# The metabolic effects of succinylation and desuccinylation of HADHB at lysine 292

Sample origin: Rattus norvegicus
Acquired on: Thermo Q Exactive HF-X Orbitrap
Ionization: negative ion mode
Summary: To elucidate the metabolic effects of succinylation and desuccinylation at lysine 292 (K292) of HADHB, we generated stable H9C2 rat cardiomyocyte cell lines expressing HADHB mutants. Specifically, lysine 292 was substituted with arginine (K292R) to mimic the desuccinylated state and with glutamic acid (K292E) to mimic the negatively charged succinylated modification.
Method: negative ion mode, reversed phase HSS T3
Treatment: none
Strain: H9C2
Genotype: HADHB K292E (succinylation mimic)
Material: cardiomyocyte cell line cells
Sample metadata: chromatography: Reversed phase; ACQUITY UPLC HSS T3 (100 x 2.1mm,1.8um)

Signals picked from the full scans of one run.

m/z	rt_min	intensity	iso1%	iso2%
87.0078	4.00	1.1e7	-	-
297.1348	4.05	6.5e6	16	-
880.8733	4.08	1.1e7	86	-
174.9965	4.10	1.4e7	8	-
235.0000	4.11	2.9e8	11	9
278.9890	4.11	1.9e8	14	9
232.9845	4.11	2.4e7	13	-
150.0009	4.11	2.4e7	9	4
241.0720	4.13	6.2e7	13	-
227.0565	4.13	6.9e6	-	-
165.0398	4.14	1.7e8	-	-
225.0616	4.14	1.1e8	-	-
149.0085	4.14	1.8e7	-	-
226.0612	4.14	1.4e7	-	-
166.0394	4.14	1.3e7	12	-
167.0368	4.14	1.1e7	-	-
201.0170	4.14	7.0e6	-	-
187.0965	4.15	2.2e8	10	1
331.1329	4.15	2.9e7	19	4
209.0791	4.15	1.4e7	13	-
125.0961	4.15	1.1e7	-	-
126.0509	4.17	1.0e7	-	-
183.1020	4.17	9.5e6	14	-
292.1085	4.17	9.1e6	-	-
275.1106	4.19	3.9e7	13	-
208.0626	4.19	2.6e7	10	-
126.0598	4.20	2.2e9	8	-
89.0234	4.20	4.0e7	5	-
184.0181	4.20	1.2e7	-	-
125.0534	4.21	9.9e7	-	-
246.0189	4.21	6.8e6	-	-
121.0285	4.22	3.0e8	7	-
270.0787	4.22	1.1e7	16	-
454.1097	4.22	7.3e6	34	-
87.0076	4.24	9.9e6	-	-
173.1170	4.27	8.7e6	14	-
145.0860	4.29	6.3e6	10	-
155.0703	4.30	6.6e6	-	-
223.0277	4.32	3.2e7	-	-
241.0375	4.32	1.3e7	16	10
277.0158	4.32	7.1e6	-	-
89.0234	4.37	3.8e7	-	-
151.0387	4.40	6.6e6	8	-
356.1266	4.41	1.8e7	17	4
329.1910	4.44	2.1e7	19	4
183.1019	4.44	1.1e7	14	-
112.9846	4.49	2.5e7	-	-
182.9880	4.50	4.1e7	4	-
221.0809	4.50	3.7e7	12	-
207.1055	4.51	6.5e6	-	-
87.0076	4.55	1.1e7	-	-
150.0009	4.56	1.7e9	7	4
232.0035	4.56	9.4e6	10	-
138.0188	4.57	8.5e7	7	-
223.0277	4.59	4.0e7	-	-
241.0374	4.59	1.4e7	20	-
224.0278	4.59	6.4e6	-	-
89.0234	4.60	4.4e7	-	-
87.0078	4.61	1.2e7	-	-
183.1020	4.64	1.5e7	11	-
225.1123	4.65	8.7e6	13	-
159.1015	4.65	6.6e6	12	-
201.1130	4.66	1.8e7	10	-
87.0076	4.67	1.1e7	-	-
317.0143	4.67	1.0e7	15	-
302.1435	4.69	6.9e6	19	-
333.0918	4.71	4.9e7	18	4
137.0346	4.71	6.3e6	-	-
171.1016	4.72	2.8e8	10	-
192.0485	4.72	5.8e7	12	5
289.1007	4.72	1.4e7	17	-
253.1049	4.72	8.0e6	-	-
87.0077	4.74	1.1e7	-	-
470.1407	4.81	4.2e7	24	11
228.1596	4.81	1.4e7	13	-
173.1170	4.82	1.8e7	8	-
365.1166	4.85	1.2e7	20	-
208.1476	4.86	7.2e6	9	-
126.1444	4.87	3.7e8	6	1
125.1382	4.87	6.7e7	-	-
124.1319	4.87	6.2e6	-	-
115.0754	4.91	4.2e7	7	-
149.0597	4.91	1.2e7	9	-
135.0441	4.91	8.9e6	7	-
183.0039	4.92	7.3e7	6	1
199.1329	5.00	6.4e6	10	-
197.1178	5.01	4.1e7	12	-
169.0856	5.02	1.5e7	11	-
125.0961	5.02	6.9e6	8	-
152.0340	5.04	1.0e7	7	-
161.0594	5.06	7.8e7	11	-
146.0363	5.06	3.7e7	9	-
221.0808	5.06	2.2e7	13	-
133.0647	5.06	1.2e7	11	-
165.9781	5.07	5.9e7	7	9
188.9508	5.07	2.3e7	7	64
215.1288	5.07	1.9e7	14	-
181.9731	5.09	6.4e6	6	11
96.9589	5.12	8.1e6	-	-
89.0234	5.13	3.9e7	-	-
87.0077	5.13	1.1e7	-	-
149.0597	5.15	7.0e6	11	-
357.0613	5.16	8.0e6	20	-
253.1438	5.17	7.1e6	15	-
242.1756	5.18	2.6e8	15	2
255.2320	5.18	1.8e7	-	-
278.1528	5.18	9.5e6	17	28
201.1129	5.21	1.4e7	10	-
173.1170	5.21	8.1e6	10	-
119.0338	5.22	5.0e7	-	-
152.0340	5.22	3.0e7	8	-
185.1176	5.24	1.1e7	11	-
558.2285	5.26	1.3e7	30	13
227.1284	5.26	6.8e6	15	-
223.0279	5.27	1.1e7	-	-
149.0597	5.31	1.5e8	10	-
231.0635	5.31	6.2e6	11	-
163.0750	5.35	1.4e8	12	1
526.2228	5.35	4.4e7	28	9
290.1387	5.36	9.2e6	20	-
522.1965	5.36	6.6e6	30	17
244.1365	5.37	9.8e6	16	-
259.0968	5.39	2.9e7	16	-
291.1233	5.39	6.3e6	23	-
265.1442	5.40	1.5e7	17	-
78.9580	5.40	9.7e6	-	-
556.2158	5.41	1.1e7	36	-
338.0476	5.41	6.9e6	-	-
135.0805	5.45	6.3e6	-	-
229.1433	5.46	1.3e7	12	-
411.3057	5.47	6.0e7	35	7
197.0202	5.47	1.1e7	7	-
263.1282	5.51	8.7e6	15	-
129.0909	5.52	3.7e7	9	-
249.1130	5.52	1.3e7	16	-
199.0968	5.54	1.2e7	11	-
261.1122	5.56	6.7e7	17	-
141.0910	5.56	7.6e6	8	-
217.1226	5.56	6.8e6	17	-
241.1441	5.57	3.2e7	13	-
197.1538	5.57	1.2e7	13	-
183.1019	5.58	4.9e7	11	-
139.1115	5.58	1.6e7	9	-
221.0809	5.58	1.3e7	13	-
297.0472	5.60	1.1e7	29	19
78.9580	5.61	8.5e6	-	-
213.1492	5.62	7.2e6	16	-
237.1129	5.64	1.4e7	15	-
215.1281	5.65	2.8e7	14	-
185.1177	5.69	7.0e6	10	-
199.1330	5.70	1.5e7	12	-
217.1226	5.70	1.4e7	15	-
297.0471	5.71	4.5e7	26	15
223.0277	5.71	2.1e7	-	-
315.0570	5.71	1.0e7	22	14
351.0340	5.71	7.7e6	25	47
211.0353	5.72	8.2e6	7	-
166.0505	5.72	8.2e6	8	-
251.1279	5.74	1.8e7	16	-
309.1334	5.74	6.3e6	-	-
315.1798	5.76	1.1e7	16	-
193.0856	5.77	8.5e6	11	-
197.1180	5.79	1.7e7	12	-
243.1601	5.82	1.5e7	16	-
197.0200	5.84	3.0e7	8	-
274.2016	5.85	9.7e6	-	-
241.1440	5.86	7.1e6	-	-
285.2066	5.87	7.7e6	-	-
239.0593	5.89	1.7e9	18	10
223.0276	5.89	1.0e9	16	9
143.1067	5.89	4.5e7	-	-
299.0802	5.89	1.3e7	16	-
277.0331	5.89	1.1e7	-	-
270.2073	5.89	1.0e7	-	-
78.9580	5.89	9.9e6	-	-
91.0213	5.89	8.3e6	-	-
275.0362	5.90	2.2e7	-	-
241.0396	5.90	1.2e7	-	-
226.0241	5.90	1.1e7	-	-
237.0582	5.90	7.7e6	-	-
163.0751	5.91	2.4e7	10	-
206.1168	5.91	1.3e7	-	-
761.5790	5.92	1.1e7	54	29
89.0235	5.94	3.1e7	-	-
253.1438	5.94	2.4e7	-	-
209.1539	5.94	1.8e7	-	-
411.3056	5.97	1.1e9	37	7
823.6218	5.97	4.3e8	75	28
447.2790	5.97	1.2e8	40	33
471.3248	5.97	6.4e7	35	8
509.2835	5.97	3.1e7	39	7
91.5127	5.97	1.6e7	-	-
845.5959	5.97	1.5e7	77	-
410.3001	5.97	1.3e7	-	-
822.6081	5.97	1.3e7	-	-
91.6242	5.97	1.2e7	-	-
102.8248	5.97	8.2e6	-	-
859.5970	5.97	6.7e6	69	61
325.2009	5.99	3.8e7	24	-
474.3002	5.99	6.7e6	42	-
161.0595	6.02	1.4e7	9	-
146.0363	6.02	6.9e6	-	-
144.1099	6.04	1.2e9	8	1
143.1067	6.04	1.3e8	-	-
493.3103	6.04	7.8e6	47	-
556.4196	6.04	7.8e6	-	-
225.1486	6.05	1.6e7	13	-
204.1320	6.05	6.6e6	-	-
226.1129	6.06	1.0e7	12	-
213.1492	6.10	7.2e6	11	-
177.0916	6.12	2.2e7	14	-
293.1750	6.15	3.3e7	17	2
236.1049	6.15	9.0e6	21	-
257.1755	6.15	7.5e6	14	-
167.1063	6.16	1.8e7	11	-
155.1065	6.16	1.6e7	8	-
489.2127	6.19	1.7e7	25	7
221.1021	6.20	2.5e7	12	7
281.1245	6.20	9.4e6	18	-
149.0596	6.20	6.9e6	13	-
251.1642	6.21	7.7e6	15	-
87.0076	6.22	7.6e6	-	-
299.0258	6.25	1.1e7	28	13
259.0967	6.25	9.9e6	15	-
169.1222	6.27	7.8e6	12	-
247.1326	6.29	1.5e7	15	-
194.0816	6.29	8.4e6	11	-
395.3106	6.30	3.4e7	43	13
455.3322	6.30	9.5e6	-	-
211.0352	6.30	8.5e6	-	-
87.0440	6.31	7.0e6	-	-
369.2026	6.32	1.1e7	-	-
251.1278	6.35	1.5e7	15	-
211.1327	6.36	3.1e8	13	1
239.1286	6.36	5.7e7	15	-
167.1434	6.36	3.8e7	12	-
195.1381	6.36	2.8e7	10	-
154.0625	6.36	2.0e7	9	-
489.2127	6.36	1.9e7	27	-
818.5956	6.37	1.7e7	52	-
526.3169	6.37	1.7e7	21	-
160.1407	6.39	5.7e8	9	1
522.2824	6.39	2.0e7	-	-
480.3102	6.39	1.0e7	-	-
464.3130	6.39	8.6e6	24	-
436.3357	6.39	8.5e6	47	-
790.5584	6.39	8.3e6	-	-
844.6069	6.39	7.6e6	51	-
792.5717	6.39	6.4e6	47	-
157.1220	6.40	5.0e8	9	1
473.2174	6.40	6.3e7	31	6
761.5786	6.40	1.4e7	50	-
227.1639	6.40	7.0e6	-	-
293.1752	6.41	4.3e7	17	-
299.0248	6.41	1.4e7	24	17
265.1440	6.41	7.1e6	18	-
498.2633	6.42	1.9e7	34	-
524.2996	6.42	1.4e7	24	-
599.3168	6.42	9.5e6	-	-
449.1735	6.42	7.6e6	30	42
359.0482	6.42	7.1e6	26	14
311.1850	6.44	7.3e6	23	-
600.3258	6.45	6.4e6	34	-
544.3064	6.46	7.6e6	30	-
413.2286	6.46	7.3e6	21	-
291.1232	6.47	8.0e7	16	3
371.0640	6.47	1.7e7	34	22
249.1488	6.47	1.1e7	-	-
87.0438	6.47	6.4e6	-	-
313.2369	6.49	2.4e7	20	-
278.1877	6.51	1.4e7	16	34
450.2633	6.51	7.1e6	26	-
311.2228	6.51	6.7e6	22	-
302.2335	6.54	5.3e7	20	3
552.3283	6.54	2.0e7	33	9
87.0075	6.55	6.2e6	-	-
231.1598	6.56	7.2e6	16	-
395.3105	6.60	1.5e8	43	10
500.2756	6.60	8.8e7	28	6
455.3322	6.60	5.1e7	49	9
791.6242	6.60	1.8e7	-	-
792.6303	6.60	1.5e7	46	-
394.3041	6.60	9.8e6	-	-
431.2849	6.60	7.7e6	-	-
524.2746	6.61	6.9e7	31	-
277.1794	6.61	2.4e7	-	-
293.1751	6.61	1.1e7	18	-
235.1333	6.61	8.0e6	-	-
91.0201	6.63	6.5e6	-	-
436.3339	6.65	9.3e8	46	10
873.6770	6.65	6.1e7	-	-
874.6891	6.65	5.5e7	51	18
435.3283	6.65	2.5e7	-	-
472.3150	6.65	1.8e7	45	-
536.2585	6.65	1.7e7	56	17
499.3337	6.65	1.3e7	36	10
548.3643	6.65	7.6e6	-	-
109.0824	6.65	7.0e6	-	-
171.1377	6.66	1.4e8	11	1
602.3447	6.66	1.0e7	36	-
136.8908	6.66	9.2e6	-	-
84.0078	6.66	7.0e6	-	-
313.0774	6.67	1.2e8	28	17
297.0471	6.67	2.0e7	25	17
93.0001	6.67	1.6e7	-	-
91.0208	6.68	4.3e7	-	-
134.8935	6.68	2.9e7	-	-
526.2939	6.72	4.1e7	30	7
255.1598	6.73	1.1e7	18	95
255.2319	6.76	2.7e7	15	-
271.2282	6.77	4.1e7	18	2
367.2115	6.77	2.5e7	23	-
584.5308	6.77	1.4e7	-	-
583.5307	6.77	9.7e6	-	-
585.5407	6.77	9.5e6	25	-
309.1529	6.78	1.3e7	21	-
452.2761	6.80	2.3e7	24	-
554.3473	6.82	2.5e7	28	6
295.2280	6.82	1.8e7	20	-
319.1546	6.82	1.5e7	20	-
277.1793	6.83	1.8e8	20	3
106.0397	6.83	2.0e7	-	-
233.1895	6.83	8.2e6	20	-
221.1533	6.85	4.1e8	16	1
248.1647	6.85	1.1e7	20	-
269.2111	6.86	3.3e7	17	-
223.0275	6.86	1.8e7	-	-
84.0078	6.86	1.2e7	-	-
257.1313	6.86	9.8e6	19	33
187.1665	6.87	2.9e8	12	1
185.1542	6.87	2.3e7	-	-
485.2815	6.87	2.0e7	-	-
186.1593	6.87	8.0e6	-	-
619.2860	6.87	7.8e6	33	-
233.1535	6.90	1.5e8	16	1
106.0397	6.90	7.8e7	-	-
478.2941	6.91	1.5e7	28	-
580.3593	6.92	7.1e6	28	-
283.2644	6.93	3.7e8	19	2
373.0440	6.93	7.2e7	30	20
199.1692	6.93	1.2e7	15	-
295.1218	6.95	2.4e7	24	-
239.0585	6.95	7.5e6	-	-
473.2808	6.97	1.4e7	-	-
293.2129	6.97	8.0e6	-	-
330.2641	6.97	7.0e6	-	-
486.2868	6.97	6.4e6	23	-
436.2816	6.98	1.1e8	25	-
297.2424	6.98	7.7e7	21	-
306.2211	6.98	4.4e7	19	33
748.5273	6.98	2.8e7	43	-
146.9959	6.98	2.5e7	6	35
438.2973	6.98	2.1e7	21	-
722.5138	6.98	2.1e7	44	26
420.1408	6.98	1.7e7	22	34
750.5428	6.98	1.7e7	42	21
774.5412	6.98	1.2e7	39	-
772.5255	6.98	6.7e6	-	-
776.5520	6.98	6.6e6	31	21
106.9796	6.98	6.6e6	-	-
118.9258	6.98	6.4e6	-	-
116.9276	6.99	2.0e8	-	-
265.1465	6.99	1.6e8	15	4
297.1516	6.99	6.4e7	18	4
311.2939	6.99	2.9e7	19	-
117.9276	6.99	2.5e7	7	-
370.2788	6.99	2.1e7	25	5
746.5086	6.99	1.6e7	77	-
114.9331	6.99	1.1e7	-	-
773.5292	6.99	9.1e6	-	-
295.2281	7.01	2.9e7	20	-
311.1671	7.02	9.0e7	20	-
462.2971	7.02	2.0e7	16	-
106.0397	7.03	2.0e8	6	-
134.8935	7.03	9.0e7	11	32
309.1732	7.03	2.4e7	19	-
107.0351	7.03	1.8e7	-	-
145.0504	7.03	1.4e7	-	-
319.1944	7.03	8.2e6	22	-
130.0400	7.03	8.1e6	-	-
131.0350	7.03	7.2e6	-	-
157.0508	7.03	6.5e6	-	-
83.0238	7.04	1.1e7	-	-
283.1368	7.04	1.0e7	16	-
166.0391	7.04	7.1e6	10	-
167.0369	7.04	6.4e6	-	-
165.0398	7.06	8.7e7	-	-
158.9379	7.06	6.1e7	-	-
253.1266	7.06	1.6e7	15	-
149.0082	7.06	1.2e7	-	-
199.1692	7.07	1.0e8	13	1
159.9381	7.07	7.0e6	12	-
249.1489	7.08	1.8e7	-	-
250.1440	7.09	3.2e8	15	2
277.1646	7.12	5.6e7	19	6
337.1852	7.12	2.1e7	22	7
313.1419	7.12	6.3e6	22	48
106.0397	7.13	6.9e7	-	-
83.0238	7.13	6.3e6	-	-
299.2579	7.14	2.5e7	20	2
